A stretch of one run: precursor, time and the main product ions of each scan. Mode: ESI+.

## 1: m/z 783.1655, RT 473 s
        Mass      rel_int
     783.168         1000
     781.421           27
     780.515           27
     779.397           38
     477.222           40
     444.242           25
     423.231           25
     375.107           25
     371.097           25
     355.073           46
     349.191           26
     331.741           24
     323.140           36
     301.065           25
     300.058           33
     299.062           35
     283.116           33
     282.047           30
     281.045           36
     269.139           25
     255.125           29
     216.146           25
     209.078           24
     207.035           35
     191.081           30
     137.138           27
     137.063           31
     123.041           31

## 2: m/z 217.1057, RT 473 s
        Mass      rel_int
     217.107         1000
     186.989           58
     152.948           46
     143.070           96
     135.926          104
     133.930          144
     115.964           78
     100.072           53

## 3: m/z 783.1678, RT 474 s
        Mass      rel_int
     783.169         1000
     781.532           57
     781.413           64
     780.487           43
     780.354           59
     653.316           52
     499.282           47
     498.283           51
     429.086           62
     359.017           43
     351.179           46
     341.031           51
     313.154           51
     306.822           51
     288.967           55
     285.011          126
     253.134           68
     229.057           44
     223.060           75
     209.078           82
     208.031           43
     197.085           80
     165.057           59
     163.072           86
     159.974           42
     123.078           56
     123.042          158
     121.062           66

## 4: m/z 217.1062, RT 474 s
        Mass      rel_int
     217.105         1000
     183.133           64
     174.105           75
     169.957           66
     142.998           66
     136.989           97
     134.074           86
     133.933          160
     131.995           44
     102.947          101
      94.899           59
      92.903           77

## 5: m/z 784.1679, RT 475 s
        Mass      rel_int
     784.167         1000
     781.412          128
     780.409          125
     483.211          109
     423.163          109
     419.993          104
     419.205          109
     371.172          147
     355.132          112
     349.210          106
     339.956          125
     335.178          106
     329.178          101
     325.159          104
     323.161          101
     321.191          104
     283.115          153
     266.026          104
     197.076          221
     195.098          259
     184.080          114
     163.113          109
     153.065          120
     152.060          114
     138.068          188
     135.080          101
      99.082          150
      97.068          114

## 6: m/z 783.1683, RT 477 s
        Mass      rel_int
     783.164         1000
     781.515           23
     781.395           43
     472.229           27
     459.235           24
     420.187           37
     393.196           23
     368.133           24
     361.168           30
     339.146           24
     335.183           23
     326.962           23
     299.059           40
     297.081           27
     295.156           36
     281.121           25
     265.108           39
     251.125           35
     249.108           27
     209.081           40
     208.030           23
     183.065           26
     166.057           22
     150.063           24
     137.055           23
     123.044          107
     112.088           28
     109.057           25

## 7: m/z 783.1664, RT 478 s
        Mass      rel_int
     783.168         1000
     781.547           27
     779.563           30
     779.364           24
     433.073           30
     421.200           27
     409.252           42
     409.183           24
     375.077           24
     374.104           30
     358.078           24
     357.152           32
     355.081           25
     329.153           31
     299.060           60
     287.016           25
     279.124           27
     268.012           26
     235.132           33
     224.072           44
     223.062           51
     205.123           24
     181.083           33
     179.101           23
     135.065           22
     125.098           23
     123.081           26
     123.044           45

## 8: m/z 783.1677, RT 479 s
        Mass      rel_int
     783.167         1000
     781.396           70
     779.525           86
     497.277           62
     489.359           53
     463.216           42
     437.221           42
     430.096           82
     415.210           43
     409.160           42
     393.195           42
     359.024           67
     329.168           43
     327.134           49
     323.185           60
     317.056           46
     253.103           84
     237.107           47
     225.071           44
     217.122           60
     207.031           46
     197.079          129
     194.079           45
     142.073           43
     137.059           47
     123.043          174
     115.075           72
      91.052           46

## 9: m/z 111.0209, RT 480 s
        Mass      rel_int
     111.019           47
     109.021           82
     107.013          100
     106.015          221
     101.011           92
     100.013           95
      98.007          117
      97.010         1000
      93.999           56
      91.010           69
      89.002          135
      88.005          978
      79.998          135
      79.000          269

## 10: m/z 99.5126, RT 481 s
        Mass      rel_int
      98.000          550
      97.103          146
      97.009          200
      93.002          168
      89.000          136
      88.005         1000
      87.008          159
      85.955           50
      80.939          132
      78.997          168

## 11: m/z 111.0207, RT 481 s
        Mass      rel_int
     106.015          238
     100.014           82
      98.998           45
      98.962           46
      98.005          360
      97.010         1000
      89.001          237
      88.004          941
      83.998           75
      78.999          237

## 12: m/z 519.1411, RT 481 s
        Mass      rel_int
     417.042           58
     416.036           96
     415.037          246
     359.033          156
     345.978           51
     344.979          147
     328.963           47
     326.968          143
     301.060          163
     300.065          222
     299.063         1000
     285.029           41
     283.034          166
     282.057           55
     281.051          323
     266.999           86
     265.020          165
     248.988          115
     239.099          123
     225.045          158
     223.069           52
     221.087           58
     207.033           61
     191.003           68
     167.057          249
     149.046          376
     147.066          298
     123.081           43

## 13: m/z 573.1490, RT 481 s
        Mass      rel_int
     573.146         1000
     571.313           16
     417.041           20
     373.103           59
     357.079           28
     357.068           27
     355.070           20
     302.071           24
     301.058           16
     299.065           23
     298.083           24
     283.049           18
     271.126           15
     265.017           24
     248.982           17
     239.077           70
     238.081           63
     237.077           29
     233.115           17
     227.047           53
     226.039           19
     225.048           30
     224.067           18
     223.063           30
     209.031           24
     193.082           19
     149.047           17
     123.043           31

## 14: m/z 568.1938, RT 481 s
        Mass      rel_int
     565.326          200
     415.040          169
     371.103          378
     357.070          111
     356.071          182
     355.073          511
     301.062          135
     300.062          413
     299.062          867
     297.080          115
     285.010          242
     283.042          171
     281.052          335
     267.002          181
     265.017          131
     248.991          125
     238.080          219
     237.080         1000
     227.043          140
     226.046          168
     225.043          566
     223.065          245
     207.070          129
     207.034          368
     191.001          252
     167.056          120
     149.046          144
     123.042          120

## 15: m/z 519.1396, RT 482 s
        Mass      rel_int
     417.034           55
     416.039          101
     415.038          216
     360.030           49
     359.029          110
     345.978           48
     344.977          142
     326.967          109
     301.061           94
     300.063          220
     299.063         1000
     283.033           85
     282.054           53
     281.052          244
     266.999           50
     265.020           72
     248.991           64
     239.095           73
     225.044           94
     223.066           64
     221.084           44
     168.055           44
     167.056          268
     150.048           45
     149.045          267
     147.066          157

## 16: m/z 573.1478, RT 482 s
        Mass      rel_int
     573.150         1000
     505.109           48
     373.100           61
     359.034           21
     358.072           25
     357.075           60
     355.063           18
     301.058           55
     299.064           56
     283.049           36
     269.005           20
     250.990           23
     249.989           22
     240.079           23
     239.081           50
     238.081           69
     237.082           68
     227.042           38
     225.064           29
     225.041           37
     223.063           20
     207.037           29
     191.001           27
     167.056           18
     149.045           25
     137.059           29
     123.084           19
     123.044           28

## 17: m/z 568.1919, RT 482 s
        Mass      rel_int
     565.337          111
     373.097          107
     372.103           94
     371.101          315
     357.073          116
     356.072           99
     355.070          500
     344.978           90
     300.064          212
     299.062          583
     297.086          107
     285.011          166
     281.051          358
     268.003           79
     266.999          233
     265.023          115
     248.985           80
     239.080           98
     238.082          171
     237.081         1000
     225.043          376
     223.064          538
     207.072           79
     207.032          233
     191.002          230
     167.056           91
     149.046           90
     147.067          104

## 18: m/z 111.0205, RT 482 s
        Mass      rel_int
     107.014           86
     106.013          155
     101.013           69
     100.015           94
      98.006          248
      97.010          838
      91.012           57
      89.003          155
      88.005         1000
      87.004           50
      79.998          154
      78.999          233

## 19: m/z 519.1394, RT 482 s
        Mass      rel_int
     417.032           64
     416.037           53
     415.038          292
     359.032          134
     346.974           59
     344.980          168
     327.969           51
     326.967           97
     301.064          120
     300.066          241
     299.063         1000
     283.032          114
     282.053           63
     281.051          291
     267.000          109
     265.021           78
     248.987           70
     239.097           87
     226.046           46
     225.043          121
     223.066           73
     221.083           55
     209.012           50
     191.000           67
     167.057          324
     149.046          376
     147.067          122
      91.060           55

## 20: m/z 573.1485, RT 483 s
        Mass      rel_int
     573.149         1000
     571.321           48
     443.230           49
     374.097           43
     373.102           52
     372.100           65
     357.078           94
     329.159           42
     301.064           99
     299.065           39
     287.007           40
     285.022           43
     283.046           58
     281.140           42
     269.144           37
     250.978           52
     238.084           77
     237.115           69
     237.081           68
     227.045           52
     225.060           39
     221.115           48
     193.087           51
     192.000           42
     181.086           49
     123.079           41
     123.041           58
     121.103           38

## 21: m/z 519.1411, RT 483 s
        Mass      rel_int
     517.263          315
     495.925          208
     434.342          196
     415.034          272
     359.033          251
     346.981          196
     345.978          315
     344.988          183
     335.230          183
     325.163          192
     307.188          208
     299.061         1000
     281.050          413
     255.117          208
     237.110          272
     225.043          251
     215.015          264
     198.082          179
     197.082          298
     167.055          600
     149.097          179
     149.045          383
     148.067          230
     145.065          196
     124.042          179
     123.042          340
     116.073          213
     113.063          272

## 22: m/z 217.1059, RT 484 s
        Mass      rel_int
     217.105         1000
     158.994           69
     155.106           71
     153.102           65
     152.155           42
     135.928           61
     116.071           69
      96.897           33

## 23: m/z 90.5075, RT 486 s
        Mass      rel_int
      89.002          260
      88.063          220
      88.003         1000
      78.001          780

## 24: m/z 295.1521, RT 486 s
        Mass      rel_int
     295.152          814
     293.174         1000
     293.144          623
     283.033          397
     281.050          925
     279.236          201
     267.997          332
     267.322          231
     266.999          849
     266.018          322
     265.021          693
     248.990          965
     235.134          286
     227.023          312
     225.043          553
     223.128          201
     223.026          206
     220.138          201
     209.015          347
     205.013          296
     203.177          211
     191.001          422
     177.037          196
     173.138          201
     164.079          231
     134.034          256
      93.072          231
      79.054          216

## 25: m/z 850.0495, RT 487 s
        Mass      rel_int
     850.049           74
     809.004          110
     808.002         1000
     726.270           42
     675.989          111
     656.004           54
     566.956           43
     564.974           46
     543.973           74
     379.175           55
     361.118           44
     319.944           64
     299.927           51
     299.257           79
     272.117           47
     228.912           78
     225.928           76
     212.917           60
     197.079           97
     193.087           46
     187.948           42
     181.081           55
     123.042           65
     111.082           53

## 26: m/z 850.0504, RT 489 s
        Mass      rel_int
     850.054          116
     848.214           87
     847.435           50
     847.203           59
     809.000          204
     808.001         1000
     693.997           51
     675.990           70
     563.965           47
     430.215           44
     329.155           50
     299.926           45
     267.118           43
     249.117           65
     248.915           54
     247.934           75
     245.937          124
     239.130           66
     228.911          123
     227.927           84
     212.919           72
     210.919           46
     207.143           51
     197.077           91
     185.948           61
     181.081           68
     147.121           44
     123.044          118

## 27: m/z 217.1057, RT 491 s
        Mass      rel_int
     217.107         1000
     202.100           87
     201.141           92
     200.110           58
     188.066           77
     183.107           80
     175.962           70
     151.941           77
     146.998           75
     133.928           55
     132.959           84
     128.974           67
     127.078          135
     123.081          108
      79.054           60

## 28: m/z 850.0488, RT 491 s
        Mass      rel_int
     850.051           76
     809.003          148
     808.001         1000
     695.987           62
     693.998           99
     675.987          254
     655.971          113
     563.956           68
     523.954           73
     520.286           64
     449.960           59
     425.214           60
     403.185           64
     359.947           96
     299.928           91
     299.073           59
     279.192          102
     255.123           93
     246.916           81
     227.925          149
     223.097          150
     205.116           65
     197.081           84
     195.072           64
     167.941          109
     167.061           60
     137.057          112
     123.040          178

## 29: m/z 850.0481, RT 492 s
        Mass      rel_int
     847.581           46
     847.448           70
     809.003          203
     808.001         1000
     675.983           94
     655.976           78
     563.954           47
     543.964           56
     529.453           45
     515.227           45
     511.255           49
     471.201           52
     351.181           54
     297.081           51
     283.117           44
     256.969           66
     245.939           98
     237.105           49
     227.924           88
     226.918           63
     223.096           52
     212.916          110
     209.115           49
     181.088           45
     179.072           64
     175.987           67
     154.085           45
     123.043           57

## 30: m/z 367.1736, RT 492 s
        Mass      rel_int
     367.173         1000
     365.231          179
     365.183          238
     309.181          260
     307.199          175
     293.172          157
     291.127          166
     285.014          166
     281.045          238
     268.978          238
     239.088          170
     237.122          359
     211.111          157
     203.182          161
     199.054          215
     197.079          161
     193.087          193
     169.087          161
     167.147          206
     153.061          161
     151.150          170
     150.064          161
     137.062          170
     125.025          193
     123.082          206
     123.041          386
     121.065          179
      97.064          175

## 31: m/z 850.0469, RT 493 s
        Mass      rel_int
     850.054          121
     847.426           48
     808.999          136
     808.000         1000
     675.981          115
     655.970           59
     563.965           74
     543.966           49
     473.229           45
     463.273           47
     371.096           50
     299.926           77
     265.112           43
     237.109           57
     207.031           48
     197.078           40
     195.099           75
     173.992           45

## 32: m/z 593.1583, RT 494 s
        Mass      rel_int
     490.058          152
     489.054          258
     420.995          196
     419.999          179
     418.994          558
     416.038          167
     415.038          443
     402.966          187
     400.987          316
     384.955          189
     356.076          135
     355.073          587
     344.978          214
     327.965          116
     326.965          157
     300.064          118
     299.064          565
     285.012          179
     281.054          158
     267.000          161
     240.099          106
     239.095         1000
     225.044          156
     221.086          314
     167.056          463
     149.045          584
     147.067          460
      91.058          149

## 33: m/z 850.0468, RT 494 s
        Mass      rel_int
     850.046          144
     809.010          175
     808.001         1000
     675.993           68
     655.963           83
     583.978           43
     515.253           58
     487.406           51
     459.202           41
     451.958           49
     440.194           41
     355.072           54
     299.928           79
     245.938           94
     236.965           42
     228.906           50
     227.927          158
     225.931           42
     212.916           76
     197.083          122
     185.950           47
     175.991           79
     162.962           66
     141.092           46
     123.041           54

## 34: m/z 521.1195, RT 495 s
        Mass      rel_int
     519.277          104
     518.389           94
     503.110          109
     420.989          156
     418.998          181
     418.027          119
     417.039          119
     416.041          277
     415.041          435
     402.969          163
     400.984          108
     384.952          269
     359.031           99
     344.979          285
     328.965          140
     327.967          177
     326.968          206
     301.056          129
     300.069          111
     299.065         1000
     265.019          145
     248.991          130
     169.051           90
     167.057          452
     165.078          170
     150.047           95
     149.045          735
      91.058          145

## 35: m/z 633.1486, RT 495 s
        Mass      rel_int
     633.147         1000
     631.336          594
     630.517          181
     516.381          159
     417.337          155
     395.195          232
     357.202          155
     357.153          177
     330.162          328
     327.143          166
     256.130          258
     253.132          159
     249.154          148
     223.094          148
     207.061          148
     201.041          140
     199.088          148
     183.141          155
     181.085          184
     137.054          151
     124.047          192
     123.080          384
     115.076          321
     115.043          166
     111.080          155
     101.058          269
      95.051          151
      83.049          140

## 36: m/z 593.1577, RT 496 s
        Mass      rel_int
     591.307          162
     490.052          201
     489.055          192
     418.997          984
     416.037          197
     415.034          500
     402.970          252
     401.984          294
     400.987          614
     384.950          438
     356.077          211
     355.072          957
     344.980          347
     326.966          551
     310.315          529
     300.063          199
     299.060          806
     281.054          357
     250.970          178
     240.097          274
     239.097          789
     226.042          175
     221.087          319
     167.056          680
     150.047          180
     149.046         1000
     147.066          678
      91.058          217

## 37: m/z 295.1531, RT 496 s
        Mass      rel_int
     293.175          407
     293.135         1000
     283.029          354
     281.053          713
     276.965          273
     267.004          918
     265.037          163
     265.013          302
     248.989          402
     237.105          397
     236.139          167
     235.134          163
     226.045          297
     225.041          297
     224.170          211
     223.029          306
     221.115          177
     207.028          167
     205.195          206
     204.005          167
     191.005          249
     183.066          287
     181.091          215
     178.964          167
     177.081          201
     115.077          172
     109.103          191
      76.934          163

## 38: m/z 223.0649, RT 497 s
        Mass      rel_int
     223.068         1000
     210.013          111
     209.015          551
     208.041          140
     207.035          838
     205.127           52
     200.974          234
     195.118           39
     192.049           54
     191.002          401
     182.977           37
     181.018           34
     180.982           76
     178.962           55
     165.161           42
     163.970           39
     162.966           40
     162.934           46
     160.954           40
     156.983          109
     155.975           48
     154.988           34
     150.068           63
     143.958           39
     139.078           45
     126.063           44
     117.017           44

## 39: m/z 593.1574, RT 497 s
        Mass      rel_int
     421.001          199
     419.994          269
     418.996          725
     416.039          150
     415.041          407
     402.972          544
     400.986          479
     384.952          429
     357.069          152
     356.074          297
     355.069          632
     344.978          402
     327.336          325
     326.974          379
     310.307          515
     301.067          156
     300.064          153
     299.062          579
     285.011          258
     281.047          288
     268.977          149
     240.098          185
     239.096          587
     225.043          155
     221.089          363
     167.057          405
     149.045         1000
     147.067          521

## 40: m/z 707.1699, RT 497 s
        Mass      rel_int
     707.170         1000
     447.117           32
     431.091           34
     385.187           19
     374.097           27
     373.101           45
     372.101           22
     371.102           33
     357.074           38
     356.072           28
     355.072           49
     301.059           27
     299.064           64
     287.014           18
     286.009           32
     283.041           18
     281.052           37
     268.994           31
     267.995           21
     227.043           20
     226.046           25
     225.043           46
     224.070           20
     223.066           34
     208.033           23
     207.032           47
     191.004           17
     123.041           22

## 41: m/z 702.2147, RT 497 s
        Mass      rel_int
     447.123          170
     446.124          177
     445.122          359
     430.090          231
     429.089          479
     373.099          286
     372.104          342
     371.102         1000
     359.029          409
     357.069          197
     356.074          284
     355.071          866
     341.021          138
     300.062          242
     299.062          569
     297.085          431
     286.008          158
     285.009          587
     283.038          187
     281.052          627
     268.979          160
     267.001          622
     250.967          141
     248.988          226
     225.045          931
     223.066          627
     207.033          553
     149.046          202

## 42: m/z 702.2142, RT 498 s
        Mass      rel_int
     446.124          148
     445.123          317
     430.092          190
     429.089          450
     372.103          386
     371.102         1000
     359.028          276
     357.069          138
     356.073          226
     355.071          844
     300.062          164
     299.064          745
     297.084          216
     285.012          518
     283.034          183
     281.052          463
     267.999          161
     267.000          566
     265.020          285
     248.990          166
     226.045          150
     225.044          805
     223.064          583
     209.013          212
     208.034          154
     207.033          489
     191.002          261
     149.045          224

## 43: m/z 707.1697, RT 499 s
        Mass      rel_int
     707.168         1000
     705.378           20
     622.035           22
     447.114           30
     446.124           23
     431.091           53
     429.094           30
     373.103           35
     372.101           44
     371.096           31
     360.029           18
     359.029           36
     358.068           31
     357.075           23
     356.066           28
     355.072           51
     301.062           19
     300.065           20
     299.059           24
     298.085           29
     285.013           20
     266.999           18
     225.045           33
     223.064           38
     209.021           19
     207.032           21
     191.001           29
     123.045           18

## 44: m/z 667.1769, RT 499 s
        Mass      rel_int
     489.058          154
     431.089          236
     430.093          512
     429.091         1000
     373.080          110
     361.025          169
     360.027          230
     359.029          857
     357.077          110
     356.069          161
     355.068          561
     341.019          256
     324.988          162
     299.064          310
     285.013          122
     281.052          121
     268.981          225
     267.004          188
     241.095          126
     239.097          446
     226.050          118
     225.043          573
     221.082          114
     207.032          236
     181.089          107
     167.055          191
     149.047          242
     147.068          131

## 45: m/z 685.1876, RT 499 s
        Mass      rel_int
     446.121          287
     445.119          580
     431.100          307
     430.092          280
     429.090          691
     373.100          386
     372.106          284
     371.103          982
     360.033          266
     359.028         1000
     357.071          264
     356.076          327
     355.070          989
     341.019          255
     301.060          246
     299.063          686
     285.011          330
     281.052          472
     268.981          312
     265.023          269
     239.096          248
     225.043          750
     223.063          860
     208.034          293
     207.033          540
     191.001          246
     149.048          386
     147.066          235

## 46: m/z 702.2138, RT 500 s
        Mass      rel_int
     698.420          392
     445.117          355
     431.083          355
     429.090          350
     399.197          461
     372.103          599
     371.100          903
     359.029          760
     356.062          350
     355.068         1000
     300.061          350
     299.062         1000
     285.015          687
     283.033          484
     281.051          599
     266.995          415
     265.017          415
     239.095          272
     226.051          318
     225.044          866
     223.063          954
     207.031          917
     178.967          336
     167.055          300
     155.108          286
     149.049          751
     123.044          479
     121.067          369

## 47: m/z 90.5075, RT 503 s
        Mass      rel_int
      88.005         1000
      79.999          377
      79.500          428
      78.998          831

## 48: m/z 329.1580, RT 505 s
        Mass      rel_int
     329.159         1000
     327.181          161
     327.140          179
     281.220           55
     255.122          262
     253.109          117
     239.215           65
     214.075           54
     212.881           80
     197.083          259
     183.065          125
     179.108          122
     165.056           49
     139.070           61
     138.063          142
     137.057          236
     124.048           51
     123.081           66
     123.042          246
     121.062           50
     113.058           75
     107.087           51
      99.042           61
      97.065           69
      95.047           64
      87.080           62
      81.073           52
      80.023           50

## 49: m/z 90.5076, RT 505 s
        Mass      rel_int
      89.002          195
      88.005         1000
      79.000          130

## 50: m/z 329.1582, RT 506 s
        Mass      rel_int
     329.159         1000
     327.247           86
     327.137          148
     290.886           81
     265.108           88
     255.123          144
     237.105           88
     207.097          102
     197.075          186
     165.163          104
     165.052           83
     139.075          152
     138.070          111
     137.097          138
     137.057          234
     131.086           79
     129.073           88
     126.066           94
     123.118          146
     123.040          117
     121.100          148
     121.065          142
     120.997           81
     109.100           81
      98.109           81
      95.047          157
      93.031           90
      80.028           79

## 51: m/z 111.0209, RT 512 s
        Mass      rel_int
     109.019          156
     107.015           86
     106.015          498
     101.013           43
     100.012          114
      98.008          383
      97.010         1000
      93.002           63
      91.006           42
      89.004          190
      88.005          838
      79.997          150
      78.999          217

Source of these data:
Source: Eggerthella lenta
Instrument: maXis
Preparation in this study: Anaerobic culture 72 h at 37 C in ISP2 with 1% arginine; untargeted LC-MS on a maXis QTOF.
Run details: time: 72 h; method: maXis; strain: CC82BHI2; medium: ISP2 with 1% arginine; setting: anaerobic, 37 C
Project: UCSF E lenta cultures of 30 isolates
MassIVE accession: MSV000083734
